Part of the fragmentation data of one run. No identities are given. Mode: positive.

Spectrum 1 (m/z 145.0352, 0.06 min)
55.935 1
60.987 1
62.930 2
72.937 1
78.997 1
84.960 12
97.008 6
103.956 2
104.009 5
116.952 1
118.968 2
121.966 19
122.019 100
126.955 4

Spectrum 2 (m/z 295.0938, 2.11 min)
108.056 6
120.044 76
176.057 95
196.153 3
295.092 100

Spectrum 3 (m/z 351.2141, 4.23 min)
79.055 7
90.977 20
93.070 10
119.085 10
277.216 6
351.214 100

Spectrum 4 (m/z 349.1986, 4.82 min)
105.070 6
107.049 7
147.182 6
151.112 12
165.863 6
179.068 11
188.930 6
190.119 7
349.199 100

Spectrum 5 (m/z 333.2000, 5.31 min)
55.055 5
69.071 7
79.054 7
81.070 6
93.070 6
157.981 5
185.095 6
199.112 6
219.139 7
245.101 5
283.205 7
301.217 10
333.204 100

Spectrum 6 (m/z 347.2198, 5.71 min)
55.071 4
91.938 5
158.046 5
163.861 5
347.220 100

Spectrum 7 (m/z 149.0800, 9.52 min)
68.050 6
105.033 6
107.061 4
108.056 5
121.029 17
121.076 7
149.083 100

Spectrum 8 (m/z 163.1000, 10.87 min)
105.034 6
122.071 9
163.098 100

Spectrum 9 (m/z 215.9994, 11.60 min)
87.872 4
87.977 100
173.989 39

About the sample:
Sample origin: Mus musculus
Mass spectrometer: Q Exactive
Preparation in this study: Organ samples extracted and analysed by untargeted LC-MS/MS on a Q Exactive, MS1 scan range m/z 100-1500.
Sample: sex: female
Dataset: ABX 3D Mouse Plates 22-28
Tags: 3DMouse
